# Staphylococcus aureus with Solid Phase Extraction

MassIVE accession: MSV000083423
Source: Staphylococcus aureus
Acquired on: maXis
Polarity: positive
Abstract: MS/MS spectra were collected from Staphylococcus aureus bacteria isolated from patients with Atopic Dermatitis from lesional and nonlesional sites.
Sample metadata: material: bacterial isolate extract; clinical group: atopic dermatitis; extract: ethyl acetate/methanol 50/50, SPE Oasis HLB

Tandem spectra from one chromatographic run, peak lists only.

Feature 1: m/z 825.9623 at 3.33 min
136.0766	6
195.0721	6
245.8916	6
317.9314	5
357.9013	5
368.9574	5
449.9128	11
594.3103	6
693.9346	7
825.9606	100

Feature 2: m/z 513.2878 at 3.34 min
171.1500	20
195.1129	7
199.1435	43
217.1355	13
227.1085	6
245.1131	100
246.1173	9
247.1174	11
342.1826	6
427.2744	8

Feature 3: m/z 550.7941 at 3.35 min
213.0837	8
230.1123	100
231.1156	9
235.1409	9
245.1286	7
246.1342	5
263.1364	15
337.2234	17
360.1935	5
365.2238	7

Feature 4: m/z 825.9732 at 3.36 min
250.8776	7
335.9039	8
337.8976	11
358.8923	7
449.9183	7
525.9785	10
565.9603	12
583.9304	7
695.9539	7
825.9651	100

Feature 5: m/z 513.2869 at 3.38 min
171.1442	35
199.1439	36
217.1363	31
225.1169	31
229.1193	17
245.1156	100
327.1718	20
342.1976	18
344.1771	46
470.0457	21

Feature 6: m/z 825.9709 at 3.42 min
183.1629	9
234.1650	7
335.9089	10
337.9013	10
419.8920	11
469.9265	10
571.3121	8
597.9528	8
747.9998	9
825.9665	100

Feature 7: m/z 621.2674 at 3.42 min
267.9372	18
269.9344	17
289.9444	25
331.9576	34
393.9685	18
413.9756	35
475.9955	28
540.0107	43
558.0123	23
621.2739	100

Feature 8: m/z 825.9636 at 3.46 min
245.8698	7
267.8873	7
337.9086	9
359.8957	6
449.9166	7
469.9095	9
581.9432	9
583.9573	7
602.2579	6
825.9636	100

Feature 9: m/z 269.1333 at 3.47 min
227.0120	12
229.1795	8
267.2577	13
269.1343	100

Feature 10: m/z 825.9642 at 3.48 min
204.0851	7
299.1589	8
301.1960	7
339.9075	7
357.9123	7
429.2025	7
469.9033	8
693.9438	10
694.9563	8
825.9674	100

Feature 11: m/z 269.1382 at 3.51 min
111.1101	33
141.1568	100
209.1219	77
211.1983	92
247.2140	17
251.2095	63

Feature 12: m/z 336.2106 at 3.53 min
120.0825	100
132.1024	65
167.1172	21
171.1506	28
195.1143	17
197.1328	15
199.1398	33
245.1370	19
296.1920	33
314.1823	15

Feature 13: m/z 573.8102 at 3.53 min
118.0819	16
171.1423	46
172.1463	18
199.1428	100
200.1495	28
247.1234	16
342.1870	20
352.2029	20
474.7418	17
526.2623	30

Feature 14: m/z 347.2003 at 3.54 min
171.1494	100
189.0943	29
199.1349	15
199.1483	18
200.1391	17
235.1085	38
245.1323	23
255.1124	22
298.1451	30
330.0595	23

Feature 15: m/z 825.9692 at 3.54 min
244.8773	10
245.8956	21
247.9914	10
263.9026	12
320.9070	10
449.9157	12
545.9604	10
581.9404	20
693.9461	10
825.9650	100

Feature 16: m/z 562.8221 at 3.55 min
118.0858	29
171.1464	18
199.1418	77
227.1010	25
245.1206	31
342.1785	50
344.1818	100
427.2699	20
455.2480	25
472.2903	24

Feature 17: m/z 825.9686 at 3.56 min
239.0330	12
243.9094	9
245.8976	13
275.9072	12
467.9389	10
472.2315	11
561.9184	9
690.0635	11
693.9634	11
825.9700	100

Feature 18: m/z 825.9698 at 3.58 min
238.9493	8
245.8911	8
247.1090	9
337.8997	9
357.9010	13
359.8932	8
581.9329	12
693.9492	11
695.9581	9
825.9710	100

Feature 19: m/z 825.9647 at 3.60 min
178.0760	5
253.1270	5
263.9027	7
266.8766	5
337.8964	6
357.9130	10
693.9396	6
695.9597	5
823.0006	7
825.9677	100

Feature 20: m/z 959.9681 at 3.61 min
233.1276	17
270.9180	22
313.1926	18
341.9269	15
345.1147	18
365.9568	17
419.1546	17
685.8143	17
958.0154	41
959.9690	100

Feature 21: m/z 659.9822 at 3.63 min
202.1290	24
245.1097	100
296.1823	25
319.0382	24
393.8372	23
434.0374	27
473.2262	21
496.3094	19
534.2281	18
636.6435	19

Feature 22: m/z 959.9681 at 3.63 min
171.0775	22
229.9130	29
355.9334	16
422.2351	15
428.1879	23
582.9396	25
810.6862	36
940.9600	23
957.9741	26
959.9643	100

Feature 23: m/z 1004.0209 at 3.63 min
276.1158	11
297.2104	10
453.2516	8
546.9250	10
685.4504	8
889.9823	16
895.6848	10
921.6512	10
943.9949	100
945.0003	31

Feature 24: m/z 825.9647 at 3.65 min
159.0723	6
171.1429	6
244.1275	7
247.8856	6
250.1343	5
263.8969	5
360.8796	9
581.9348	7
693.9387	8
825.9595	100

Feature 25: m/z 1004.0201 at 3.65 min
175.0415	12
274.0775	16
331.1941	11
498.8135	11
539.0848	11
607.6883	11
750.2030	10
943.7721	11
943.9758	100
945.0105	27

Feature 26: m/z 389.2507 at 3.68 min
149.0151	7
149.9531	8
217.9090	8
220.2038	9
281.0257	12
323.0868	7
332.9920	10
339.2035	12
347.9842	7
389.2493	100

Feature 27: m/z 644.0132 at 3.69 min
228.9802	12
237.9704	8
297.0656	8
309.2212	8
345.1055	10
463.9485	8
483.2218	8
484.2261	9
496.9676	8
644.0112	100

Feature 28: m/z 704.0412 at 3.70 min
198.1360	6
238.0714	12
310.2064	9
362.2069	14
427.2736	13
470.8846	11
501.7458	13
626.2573	8
643.9381	9
644.0184	100

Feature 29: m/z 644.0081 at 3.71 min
155.0685	10
239.0800	9
310.2197	12
337.2128	18
339.1993	13
396.9911	10
489.3564	9
523.7304	11
614.1815	10
644.0068	100

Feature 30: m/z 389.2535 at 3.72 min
113.1302	12
215.0594	11
231.9837	11
244.1642	11
279.1732	7
326.8262	11
351.8971	6
387.2572	10
389.2490	100

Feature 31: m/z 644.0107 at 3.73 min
120.0841	26
197.1342	44
374.1981	28
399.1997	19
435.9164	38
493.2003	18
526.0452	30
537.2484	30
568.8614	20
644.0103	100

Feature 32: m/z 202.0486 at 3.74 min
143.1105	21
148.0081	15
159.9781	12
184.0960	11
202.0504	100

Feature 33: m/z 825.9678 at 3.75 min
199.1460	9
227.1037	11
230.1250	12
245.9058	12
296.1971	12
319.0011	10
357.9041	13
695.9388	12
725.4169	28
825.9682	100

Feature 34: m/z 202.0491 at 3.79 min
82.0286	9
143.9962	8
174.1791	8
175.0739	4
177.9654	3
177.9847	10
185.0870	10
202.0470	100

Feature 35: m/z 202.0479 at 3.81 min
156.1025	15
161.0961	18
164.9312	15
165.1362	18
165.1559	20
185.1021	18
202.0503	100

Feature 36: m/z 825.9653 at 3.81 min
200.1408	15
228.1341	11
245.8906	22
331.1967	10
358.8918	11
471.9186	23
526.2936	9
542.9312	11
655.8917	11
825.9716	100

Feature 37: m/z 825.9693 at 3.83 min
325.1844	8
339.9009	9
357.9115	9
358.8854	8
467.9476	11
469.9258	8
531.9470	9
693.9384	10
737.6842	8
825.9625	100

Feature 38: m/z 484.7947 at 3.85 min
86.0956	22
132.1036	100
197.1295	15
234.1605	12
280.1674	19
298.1771	15
299.1833	13
314.9524	14
397.2449	54
473.2723	38

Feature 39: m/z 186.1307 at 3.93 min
127.0553	7
127.0925	11
145.1044	25
163.0890	6
163.1153	100
180.0084	8
181.1207	5
182.1195	8
186.1312	48

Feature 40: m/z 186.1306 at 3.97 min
119.9993	7
127.0782	10
127.0913	8
145.1053	14
163.1164	100
164.1175	8
179.9737	7
181.1243	14
182.1283	8
186.1315	13

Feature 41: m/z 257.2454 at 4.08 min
97.0635	90
136.1148	100
159.1325	90

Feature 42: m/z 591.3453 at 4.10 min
167.1021	17
188.0353	16
200.1402	75
201.1448	46
228.1246	26
233.1261	17
278.1895	100
279.1924	56
280.2013	21
303.0684	19

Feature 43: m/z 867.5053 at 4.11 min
200.1471	12
211.1471	6
342.1812	11
376.2237	18
409.2476	8
473.2734	100
474.2808	23
475.2875	8
537.2990	6
572.3380	9

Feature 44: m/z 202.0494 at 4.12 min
126.0176	5
159.9692	9
160.9656	20
162.9406	21
202.0488	100

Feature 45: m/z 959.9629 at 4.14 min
253.0938	19
261.1901	18
330.9787	25
572.3452	30
625.3226	21
706.3604	21
901.8729	20
957.4626	23
957.9891	63
959.9716	100

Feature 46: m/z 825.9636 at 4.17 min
197.1309	8
236.9654	7
245.8884	11
359.9042	7
566.3362	7
581.9195	12
678.9108	6
693.9832	6
695.9429	10
825.9757	100

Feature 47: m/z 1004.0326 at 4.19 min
267.3253	24
390.9071	13
451.1956	14
534.3417	19
536.2493	12
669.9085	17
677.9885	15
935.8376	16
943.9868	100
944.9989	42

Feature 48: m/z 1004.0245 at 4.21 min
253.1257	12
303.0575	15
360.1326	13
428.2706	17
483.2295	14
606.9518	13
655.1335	12
943.9877	100
945.0092	14
947.0173	14

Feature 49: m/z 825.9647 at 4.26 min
139.0744	9
248.8891	10
265.9043	7
347.1798	8
581.9495	7
693.9325	10
694.9515	8
695.9827	9
754.3097	10
825.9637	100

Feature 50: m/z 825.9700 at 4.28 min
226.9635	7
248.9110	8
263.9040	15
315.8680	7
317.9365	8
449.8761	7
579.9241	8
581.9457	9
693.9713	9
825.9578	100

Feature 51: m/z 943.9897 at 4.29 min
118.0848	5
317.1805	6
368.2219	5
434.7841	5
470.1990	6
473.2773	12
548.9212	7
812.8078	5
843.9176	6
943.9925	100

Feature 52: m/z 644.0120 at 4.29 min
143.0698	4
230.1077	24
369.2606	19
392.0512	6
595.0184	12
644.0132	100

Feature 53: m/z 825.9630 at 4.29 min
202.0857	8
229.9178	15
247.9319	14
265.8999	10
331.0042	9
392.8940	8
561.9097	9
561.9574	10
626.1599	10
825.9669	100

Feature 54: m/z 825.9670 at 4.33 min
212.1117	8
219.0643	6
245.9418	5
247.8914	6
263.8975	7
264.8708	6
319.9333	8
449.9221	8
693.9614	8
825.9619	100

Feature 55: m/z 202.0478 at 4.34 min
83.0245	16
202.0460	100

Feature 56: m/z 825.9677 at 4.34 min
256.9215	7
286.8903	7
335.9174	8
433.9305	6
469.8932	6
469.9462	10
561.8997	9
582.9091	7
693.9338	13
825.9668	100

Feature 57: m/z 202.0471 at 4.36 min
160.9651	9
166.1674	11
174.0528	12
202.0485	100

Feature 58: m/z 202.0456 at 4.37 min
82.0183	11
116.9676	4
135.9656	8
177.9763	12
178.9711	10
202.0478	100

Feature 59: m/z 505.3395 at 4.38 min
102.0797	5
263.0809	7
347.1792	11
362.8822	5
370.1051	5
382.8616	6
448.2772	4
460.0370	8
462.9993	6
505.3325	100

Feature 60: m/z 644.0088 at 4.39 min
139.0602	5
215.0874	10
319.1944	7
330.8448	11
462.8971	7
575.0244	6
582.8958	8
600.0023	7
602.9968	6
644.0116	100

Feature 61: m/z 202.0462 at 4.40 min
147.9724	5
164.9266	7
177.9746	7
180.0130	9
196.9991	8
202.0462	100

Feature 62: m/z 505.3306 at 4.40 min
278.0637	6
311.1183	5
345.2002	5
346.9601	4
409.1199	4
417.9958	4
444.8290	4
447.1095	4
484.9731	6
505.3298	100

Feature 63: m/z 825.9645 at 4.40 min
175.9882	7
247.8873	6
263.9045	14
285.8933	8
373.9342	7
430.8626	8
621.9895	6
693.9513	11
696.9585	8
825.9714	100

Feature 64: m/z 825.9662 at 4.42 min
114.9644	8
177.0041	9
263.8974	11
348.1976	8
431.9431	8
555.0850	7
693.9579	14
712.9557	8
824.0165	9
825.9657	100

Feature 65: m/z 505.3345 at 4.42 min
169.0948	10
237.0498	8
317.8420	8
325.1835	8
354.2516	8
364.9480	7
378.9848	6
445.7841	6
448.2881	7
505.3398	100

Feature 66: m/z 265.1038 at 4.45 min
195.0235	13
219.1011	22
219.1297	9
259.1204	10
265.1047	100

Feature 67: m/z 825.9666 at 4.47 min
125.0588	8
170.9745	8
214.1258	7
245.8919	10
245.9344	9
263.9038	7
360.8843	8
581.9424	7
695.9474	8
825.9653	100

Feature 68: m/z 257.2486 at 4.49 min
89.0627	79
121.0866	55
171.0549	100
176.1449	69
196.1462	51
201.1115	53
201.1840	71
216.0920	81
233.9761	25

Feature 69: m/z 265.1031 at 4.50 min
95.0810	15
149.1289	15
207.0643	17
263.1294	14
263.2055	16
265.1018	100

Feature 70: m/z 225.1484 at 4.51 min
101.9486	4
165.0882	12
165.1343	12
165.9253	10
185.0102	12
200.9711	9
201.9971	10
225.1475	100

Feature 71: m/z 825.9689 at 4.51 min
244.8826	7
245.8934	16
246.8808	9
315.9294	8
340.9201	8
555.2846	7
571.1840	7
693.9437	14
822.9233	7
825.9625	100

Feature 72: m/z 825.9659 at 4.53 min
228.9018	14
232.9359	14
262.8921	13
275.0834	15
317.9460	11
357.9148	14
581.8841	15
581.9352	18
674.9392	11
825.9636	100

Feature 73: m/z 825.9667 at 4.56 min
247.9227	11
263.9089	9
265.9004	14
563.9600	10
581.9249	10
584.9358	10
693.9344	9
695.9976	14
822.0021	9
825.9564	100

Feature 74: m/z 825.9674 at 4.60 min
254.8719	13
263.9091	14
265.9060	11
299.9198	18
355.9068	15
581.9104	12
693.9319	14
693.9604	19
698.5937	12
825.9754	100

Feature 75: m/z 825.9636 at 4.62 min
147.0687	7
155.0781	7
245.8848	16
247.8894	7
290.0395	7
465.1824	6
581.9385	11
693.9394	9
695.9730	7
825.9617	100

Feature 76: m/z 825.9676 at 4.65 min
152.0555	10
155.0762	10
245.9056	8
293.0409	10
383.9088	8
411.9402	8
581.9287	16
693.9832	9
711.9616	9
825.9651	100

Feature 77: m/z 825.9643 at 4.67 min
244.8712	7
245.8936	8
247.8861	9
357.8990	8
384.1017	6
579.9343	6
581.9272	8
693.9381	9
783.2302	7
825.9644	100

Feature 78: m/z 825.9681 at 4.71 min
172.8832	9
275.9022	11
337.9030	11
470.8982	12
568.1870	8
576.1128	8
581.9286	9
584.9269	11
824.0394	12
825.9649	100

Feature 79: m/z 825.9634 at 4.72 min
227.0252	11
245.8860	16
256.9608	14
265.9063	16
581.9501	9
582.9424	10
693.9395	13
711.9826	11
721.9929	9
825.9691	100

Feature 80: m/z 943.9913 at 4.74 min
175.0548	10
281.1443	9
286.8812	14
320.9016	16
323.2191	9
341.1511	14
441.3621	9
512.1240	12
630.2556	16
943.9860	100

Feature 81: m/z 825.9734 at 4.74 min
243.8946	7
263.8916	6
357.9078	10
377.1693	6
563.9061	7
649.1607	6
657.8947	7
693.9473	8
822.0350	8
825.9651	100

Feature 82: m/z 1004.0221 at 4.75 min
150.1596	9
361.1872	7
395.2462	10
595.8365	10
607.9988	8
749.8022	9
915.8260	7
944.0025	100
944.9657	16
945.0095	22

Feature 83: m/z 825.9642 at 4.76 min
245.8889	12
307.1635	10
319.8968	10
358.8920	13
469.9281	10
581.9407	14
693.9482	16
694.9309	10
823.9995	10
825.9638	100

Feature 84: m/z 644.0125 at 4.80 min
195.1441	16
245.9865	30
280.9340	22
337.2010	18
339.2297	20
378.2161	21
559.9706	18
582.4933	9
644.0122	100

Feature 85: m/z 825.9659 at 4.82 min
245.8866	8
346.9237	8
355.1174	10
368.9233	8
449.9303	9
581.9338	13
583.9379	8
693.9461	11
695.9441	9
825.9690	100

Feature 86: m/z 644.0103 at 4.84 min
195.0738	9
240.9735	15
326.9746	8
332.9174	10
467.1799	6
524.8771	6
600.0082	11
600.9941	6
625.0201	6
644.0095	100

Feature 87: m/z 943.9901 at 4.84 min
216.9664	5
264.0281	11
347.9580	6
387.2664	6
526.6642	9
662.1469	7
846.3790	5
902.9977	6
927.1919	6
943.9887	100

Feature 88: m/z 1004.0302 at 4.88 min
187.0929	19
247.0772	18
353.1800	20
683.3185	26
683.3895	17
882.9681	18
921.9896	16
943.9263	38
943.9896	100
945.0179	34

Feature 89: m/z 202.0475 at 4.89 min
115.0714	6
158.9496	12
161.0655	5
161.0915	7
161.9467	5
177.9781	11
178.9786	10
199.0239	12
202.0458	100

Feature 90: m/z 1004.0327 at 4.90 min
287.0314	11
300.1990	10
460.8524	14
612.7657	9
751.8759	11
790.3771	9
943.9855	100
945.0087	32
945.0845	9
968.9216	8

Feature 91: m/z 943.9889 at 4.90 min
163.1581	16
243.0989	10
421.3646	11
485.1640	11
560.8896	8
576.7793	11
832.2075	11
882.0338	9
941.5735	10
943.9881	100

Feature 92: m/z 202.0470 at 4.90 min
87.0315	13
161.1005	15
162.0082	11
175.9542	3
178.9843	8
202.0489	100

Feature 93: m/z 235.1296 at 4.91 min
229.9898	30
235.1295	100

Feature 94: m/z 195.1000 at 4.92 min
136.0716	20
159.1000	33
195.0984	100

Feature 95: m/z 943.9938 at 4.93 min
237.1045	6
295.1582	6
421.3490	6
430.8462	4
548.2052	6
561.0836	4
657.9753	4
876.9921	4
941.6448	7
943.9920	100

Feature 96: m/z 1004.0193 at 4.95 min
381.1120	14
453.2086	13
465.8036	14
552.8141	10
622.0369	11
832.2397	10
921.0535	13
943.9943	100
944.9156	14
945.0092	16

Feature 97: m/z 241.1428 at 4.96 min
87.0782	15
124.1194	19
150.1271	5
155.0805	11
162.0073	17
181.1222	100
182.1224	12
185.0774	17
234.9779	15
239.0906	7

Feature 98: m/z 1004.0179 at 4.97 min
199.0977	14
238.1836	20
347.2547	16
490.1209	14
503.1880	15
759.1327	15
944.0026	100
944.8654	20
944.9964	28
945.0492	18

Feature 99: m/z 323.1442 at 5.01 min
99.0363	100
113.1330	71
163.0054	79
237.1505	88
245.0196	78
251.1205	66
253.8410	70
254.9896	64
255.0255	69
290.0121	71

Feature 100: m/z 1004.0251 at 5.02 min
82.9456	11
227.0354	11
231.0806	15
327.2359	15
429.6807	12
799.1896	20
848.6133	14
919.9051	13
943.9056	26
943.9864	100
